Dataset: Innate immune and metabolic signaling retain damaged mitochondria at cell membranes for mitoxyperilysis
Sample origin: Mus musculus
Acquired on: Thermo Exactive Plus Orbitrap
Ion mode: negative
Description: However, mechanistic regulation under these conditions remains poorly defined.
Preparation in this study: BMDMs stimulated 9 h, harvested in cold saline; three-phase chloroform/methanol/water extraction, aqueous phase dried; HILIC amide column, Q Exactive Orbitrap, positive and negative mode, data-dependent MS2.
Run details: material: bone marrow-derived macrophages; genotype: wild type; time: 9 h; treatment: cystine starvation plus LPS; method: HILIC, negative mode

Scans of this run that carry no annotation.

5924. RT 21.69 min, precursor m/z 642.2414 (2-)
179.046 <100>
295.141 <97>
383.120 <63>
101.024 <58>
313.152 <56>
545.171 <48>
221.067 <39>
115.088 <39>
96.009 <34>
119.035 <32>
179.056 <29>
296.144 <28>
161.046 <23>
546.174 <20>
384.123 <17>
113.024 <16>
125.024 <15>
153.067 <15>

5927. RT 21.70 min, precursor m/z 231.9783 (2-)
59.013 <100>
202.120 <9>
187.989 <7>
145.099 <6>
158.130 <4>

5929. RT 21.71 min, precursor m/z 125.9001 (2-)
125.900 <100>

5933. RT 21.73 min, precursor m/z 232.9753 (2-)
59.013 <100>
188.985 <6>
214.914 <3>

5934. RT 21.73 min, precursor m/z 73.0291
73.029 <100>
55.887 <1>

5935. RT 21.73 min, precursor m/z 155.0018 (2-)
94.049 <100>
96.969 <96>
138.039 <88>
78.959 <77>
172.958 <42>
137.055 <23>
93.046 <23>
111.076 <18>
140.936 <18>
160.195 <17>
72.009 <17>
157.398 <17>
160.911 <16>
58.466 <16>
59.013 <16>
67.313 <16>
65.236 <15>
61.337 <15>

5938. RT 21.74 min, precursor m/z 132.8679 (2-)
132.868 <100>
115.004 <25>
71.013 <9>
72.993 <2>
89.024 <1>

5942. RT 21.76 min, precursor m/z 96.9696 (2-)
78.959 <100>
96.970 <22>

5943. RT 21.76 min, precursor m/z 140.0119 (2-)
78.959 <100>
140.012 <8>

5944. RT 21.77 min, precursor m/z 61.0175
61.018 <100>
60.993 <1>

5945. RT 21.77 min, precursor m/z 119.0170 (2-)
119.017 <100>
76.970 <33>
94.980 <12>
101.006 <4>
60.974 <3>
117.001 <2>

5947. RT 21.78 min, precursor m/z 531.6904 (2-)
253.094 <100>
179.046 <76>
221.067 <66>
101.024 <64>
271.105 <60>
119.035 <54>
179.056 <37>
89.024 <36>
153.031 <32>
96.009 <32>
153.067 <20>
161.046 <19>
113.025 <9>
83.014 <8>
171.042 <7>
137.036 <7>
453.503 <7>
600.099 <7>

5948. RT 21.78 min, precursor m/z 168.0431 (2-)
78.959 <100>
149.972 <9>
168.043 <5>

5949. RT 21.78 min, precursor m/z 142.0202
59.013 <100>
60.017 <82>
80.963 <9>
78.959 <5>

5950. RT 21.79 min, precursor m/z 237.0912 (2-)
237.091 <100>
59.013 <100>
133.968 <10>
79.957 <7>
177.958 <6>
235.012 <3>

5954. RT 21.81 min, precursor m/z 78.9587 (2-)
78.959 <100>
62.963 <1>

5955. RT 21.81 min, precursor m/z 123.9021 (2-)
123.902 <100>
79.957 <1>

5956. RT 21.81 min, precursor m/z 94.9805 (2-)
76.970 <100>
94.981 <55>

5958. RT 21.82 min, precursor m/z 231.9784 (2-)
59.013 <100>
187.989 <8>
202.120 <6>
145.098 <3>

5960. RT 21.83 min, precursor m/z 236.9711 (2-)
59.013 <100>
133.968 <9>
79.957 <8>
177.958 <6>
235.012 <3>

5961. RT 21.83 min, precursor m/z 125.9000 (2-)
125.900 <100>
126.056 <1>

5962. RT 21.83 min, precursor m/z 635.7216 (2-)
179.046 <100>
545.174 <47>
301.116 <30>
179.056 <29>
101.024 <29>
383.121 <28>
119.035 <24>
89.024 <13>
113.024 <10>
283.106 <10>
161.045 <9>
221.068 <9>
103.051 <9>
153.067 <8>
349.720 <7>
197.057 <7>
202.072 <7>
142.652 <6>

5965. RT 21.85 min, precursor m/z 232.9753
59.013 <100>
188.986 <7>

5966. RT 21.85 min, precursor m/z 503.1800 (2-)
196.073 <100>
214.083 <52>
221.067 <45>
179.046 <39>
101.024 <37>
96.009 <31>
113.036 <30>
119.035 <25>
89.024 <24>
179.056 <24>
71.013 <19>
161.046 <14>
73.029 <12>
99.056 <10>
113.025 <9>
137.036 <8>
85.029 <8>
202.072 <7>

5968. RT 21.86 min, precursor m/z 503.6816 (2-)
196.073 <100>
214.083 <57>
221.067 <50>
179.046 <44>
101.024 <39>
113.036 <35>
96.009 <31>
89.024 <30>
179.056 <30>
119.035 <29>
71.013 <21>
161.046 <16>
73.029 <13>
99.056 <13>
197.076 <12>
113.025 <10>
137.036 <9>
131.035 <9>

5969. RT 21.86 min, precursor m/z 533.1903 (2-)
196.073 <100>
214.083 <72>
221.067 <52>
101.024 <38>
179.046 <33>
179.056 <31>
113.036 <26>
96.009 <25>
89.024 <25>
119.035 <24>
161.046 <11>
137.036 <8>
113.024 <8>
99.056 <5>
383.119 <4>
262.093 <4>
85.029 <4>
159.030 <4>

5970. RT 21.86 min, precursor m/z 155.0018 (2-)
138.039 <100>
94.049 <76>
96.970 <69>
172.958 <34>
78.959 <25>
111.020 <17>
84.178 <16>
124.617 <16>
81.041 <16>
84.162 <16>
104.883 <16>
68.307 <14>
60.978 <14>
58.064 <14>
97.449 <13>
52.508 <13>
62.075 <13>

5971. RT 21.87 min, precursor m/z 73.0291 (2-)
73.029 <100>
76.666 <1>
60.405 <1>
75.359 <1>
63.085 <1>
51.128 <1>
50.687 <1>
53.502 <1>
56.267 <1>

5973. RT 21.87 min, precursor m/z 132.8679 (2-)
132.868 <100>
115.004 <21>
71.013 <9>
72.993 <2>
89.024 <1>

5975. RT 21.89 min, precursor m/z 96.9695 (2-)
78.959 <100>
96.970 <23>

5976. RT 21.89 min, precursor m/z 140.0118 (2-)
78.959 <100>
140.012 <8>

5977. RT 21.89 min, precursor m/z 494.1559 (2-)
179.056 <100>
221.067 <81>
119.035 <58>
89.024 <49>
383.120 <48>
101.024 <40>
161.046 <36>
71.013 <30>
113.024 <28>
545.170 <25>
125.024 <18>
159.030 <16>
707.228 <16>
131.035 <13>
73.029 <12>
143.035 <10>
145.098 <7>
85.029 <6>

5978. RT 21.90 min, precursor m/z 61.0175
61.018 <100>
60.993 <1>

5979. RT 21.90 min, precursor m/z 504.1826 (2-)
196.073 <100>
214.083 <58>
101.024 <47>
221.067 <46>
179.046 <42>
113.036 <37>
89.024 <31>
96.009 <31>
197.076 <26>
179.056 <25>
119.035 <25>
71.013 <23>
73.029 <16>
215.087 <15>
99.056 <14>
222.070 <13>
161.046 <12>
113.024 <11>

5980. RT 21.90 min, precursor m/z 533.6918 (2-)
196.073 <100>
214.083 <74>
221.067 <59>
101.024 <41>
179.047 <40>
89.024 <34>
119.035 <32>
179.055 <30>
113.036 <28>
96.009 <24>
161.046 <12>
197.076 <12>
113.024 <7>
222.070 <6>
262.093 <5>
99.056 <5>
586.200 <5>
143.035 <5>

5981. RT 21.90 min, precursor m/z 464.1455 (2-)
179.056 <100>
119.035 <89>
221.067 <86>
101.024 <85>
89.024 <75>
71.013 <64>
161.046 <56>
113.024 <47>
73.029 <47>
383.120 <45>
125.024 <31>
545.171 <28>
131.035 <21>
159.030 <16>
143.035 <13>
707.230 <12>
85.029 <8>
87.009 <6>

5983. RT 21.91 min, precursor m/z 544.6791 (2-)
179.056 <100>
221.067 <88>
119.035 <54>
383.119 <54>
100.040 <32>
101.024 <32>
113.024 <31>
161.045 <30>
89.024 <27>
125.024 <10>
159.030 <9>
1072.404 <8>
166.827 <8>
425.303 <8>
131.035 <8>
707.666 <8>
452.184 <8>
90.989 <7>

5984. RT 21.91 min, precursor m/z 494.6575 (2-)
179.056 <100>
221.067 <78>
119.035 <56>
89.024 <44>
101.024 <41>
383.120 <33>
161.046 <31>
113.024 <25>
71.013 <21>
125.024 <18>
545.172 <17>
131.035 <14>
159.030 <14>
384.123 <12>
180.060 <11>
145.098 <9>
143.035 <8>
73.029 <8>

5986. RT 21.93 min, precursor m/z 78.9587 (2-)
78.959 <100>
62.964 <1>

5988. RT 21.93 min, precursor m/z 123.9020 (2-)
123.902 <100>
82.041 <1>
121.202 <1>
131.375 <1>
66.786 <1>
71.274 <1>
79.651 <1>
57.858 <1>
116.394 <1>
87.847 <1>
58.925 <1>
56.082 <1>
91.026 <1>
69.658 <1>
55.435 <1>
119.932 <1>
72.760 <1>

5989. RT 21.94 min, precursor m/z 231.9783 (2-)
59.013 <100>
202.120 <7>
187.989 <7>
145.098 <4>

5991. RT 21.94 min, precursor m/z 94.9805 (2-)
76.970 <100>
94.981 <56>

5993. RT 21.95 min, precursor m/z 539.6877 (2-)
253.094 <100>
271.105 <83>
179.046 <67>
101.024 <65>
119.035 <46>
89.024 <41>
221.067 <39>
179.056 <31>
383.120 <27>
96.009 <26>
153.031 <24>
594.226 <18>
170.057 <18>
161.045 <17>
125.024 <12>
202.072 <10>
153.067 <9>
262.094 <9>

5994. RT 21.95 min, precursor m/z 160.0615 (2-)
59.013 <100>
100.040 <9>

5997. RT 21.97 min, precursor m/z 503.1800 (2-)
196.073 <100>
221.067 <54>
214.083 <54>
101.024 <48>
179.046 <43>
113.036 <32>
179.056 <30>
89.024 <28>
96.009 <28>
119.035 <26>
71.013 <18>
73.029 <13>
161.046 <12>
113.025 <11>
99.056 <10>
137.036 <9>
131.035 <8>
85.029 <8>

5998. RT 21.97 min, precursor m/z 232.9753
59.013 <100>
188.986 <6>

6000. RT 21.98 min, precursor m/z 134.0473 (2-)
134.047 <100>
107.036 <8>
92.025 <1>

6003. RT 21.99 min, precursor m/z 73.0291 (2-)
73.029 <100>
62.098 <1>
51.498 <1>
89.701 <1>
57.795 <1>
75.116 <1>
78.799 <1>
62.856 <1>

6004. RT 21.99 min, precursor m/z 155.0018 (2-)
94.049 <100>
138.039 <90>
172.958 <78>
96.970 <75>
78.959 <33>
59.013 <28>
111.076 <19>
77.490 <18>
136.918 <18>
103.411 <17>
134.442 <17>
68.810 <16>
69.090 <16>
74.290 <16>
138.929 <15>
115.828 <15>
87.210 <15>
89.594 <15>

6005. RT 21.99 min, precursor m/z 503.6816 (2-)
196.073 <100>
221.067 <58>
214.083 <49>
179.046 <39>
101.024 <36>
96.009 <34>
119.035 <29>
113.036 <27>
179.056 <23>
89.024 <21>
71.013 <20>
99.056 <9>
197.057 <8>
197.077 <7>
100.040 <6>
73.029 <6>
215.088 <6>
137.036 <5>

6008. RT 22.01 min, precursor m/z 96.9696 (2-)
78.959 <100>
96.970 <22>

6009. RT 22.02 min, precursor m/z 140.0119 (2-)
78.959 <100>
140.012 <8>

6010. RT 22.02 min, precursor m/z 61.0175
61.018 <100>
60.993 <1>

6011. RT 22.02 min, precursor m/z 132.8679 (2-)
132.868 <100>
115.004 <18>
71.013 <7>
89.024 <2>
72.993 <1>

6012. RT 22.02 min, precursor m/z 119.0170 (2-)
119.017 <100>
76.970 <35>
94.980 <13>
101.006 <4>
137.028 <2>
60.974 <1>
117.001 <1>

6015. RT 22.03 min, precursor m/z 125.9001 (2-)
125.900 <100>

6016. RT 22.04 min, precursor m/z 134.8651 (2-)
134.865 <100>
75.008 <2>
91.055 <1>

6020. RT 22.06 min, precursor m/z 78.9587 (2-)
78.959 <100>

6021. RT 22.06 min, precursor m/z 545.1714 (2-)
113.024 <100>
89.024 <64>
383.120 <60>
161.046 <56>
101.024 <52>
119.035 <49>
179.056 <34>
125.024 <30>
221.067 <30>
545.172 <23>
143.035 <14>
85.029 <12>
323.099 <10>
95.014 <9>
131.035 <7>
707.227 <7>
365.109 <6>
97.029 <5>

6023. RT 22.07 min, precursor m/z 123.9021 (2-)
123.902 <100>
124.007 <2>

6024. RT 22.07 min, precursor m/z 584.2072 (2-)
196.073 <100>
214.083 <58>
113.036 <41>
179.056 <37>
101.024 <37>
179.046 <36>
221.067 <35>
119.035 <32>
89.024 <30>
96.009 <27>
113.025 <15>
125.024 <14>
383.120 <14>
161.046 <13>
99.056 <13>
137.036 <9>
586.198 <6>
154.062 <6>

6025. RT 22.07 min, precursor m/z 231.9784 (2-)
59.013 <100>
187.989 <9>

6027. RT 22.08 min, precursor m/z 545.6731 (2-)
113.024 <100>
89.024 <89>
101.024 <76>
119.035 <75>
161.046 <69>
383.120 <62>
125.024 <46>
179.056 <40>
221.067 <38>
85.029 <18>
143.035 <18>
384.123 <13>
131.035 <12>
323.099 <10>
95.014 <10>
97.029 <4>
114.028 <4>
707.231 <4>

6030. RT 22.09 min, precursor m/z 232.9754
59.013 <100>
188.986 <7>

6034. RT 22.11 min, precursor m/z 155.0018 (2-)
96.970 <100>
138.039 <51>
94.049 <46>
172.958 <33>
59.013 <30>
136.918 <30>
157.190 <23>
105.489 <23>
89.851 <23>
82.820 <22>
172.196 <22>
67.175 <21>
75.647 <20>
80.555 <20>
75.163 <20>
100.569 <20>
66.646 <19>
97.153 <19>

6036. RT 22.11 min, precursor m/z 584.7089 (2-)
196.073 <100>
214.083 <60>
101.024 <40>
179.046 <38>
113.036 <37>
179.056 <32>
221.066 <28>
89.024 <27>
96.009 <27>
119.035 <23>
197.076 <13>
99.056 <13>
383.120 <12>
113.025 <12>
125.025 <7>
161.046 <6>
262.093 <5>
137.036 <5>

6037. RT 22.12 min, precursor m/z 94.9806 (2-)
76.970 <100>
94.981 <54>

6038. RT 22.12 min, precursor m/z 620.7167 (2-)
253.094 <100>
383.120 <83>
179.046 <80>
271.105 <72>
545.171 <54>
101.024 <26>
179.056 <26>
96.009 <25>
568.421 <23>
586.193 <21>
329.961 <21>
221.067 <20>
153.031 <20>
119.035 <19>
657.558 <19>
132.180 <19>
505.097 <18>
337.106 <18>

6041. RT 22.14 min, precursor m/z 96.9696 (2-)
78.959 <100>
96.970 <22>

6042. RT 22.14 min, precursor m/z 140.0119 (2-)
78.959 <100>
140.012 <8>

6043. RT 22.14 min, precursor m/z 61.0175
61.018 <100>
60.993 <1>

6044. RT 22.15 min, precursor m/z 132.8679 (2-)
132.868 <100>
115.004 <16>
71.013 <8>
72.993 <1>
89.024 <1>
62.165 <1>
90.019 <1>

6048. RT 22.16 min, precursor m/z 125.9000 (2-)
125.900 <100>

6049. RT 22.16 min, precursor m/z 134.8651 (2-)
134.865 <100>
75.008 <2>
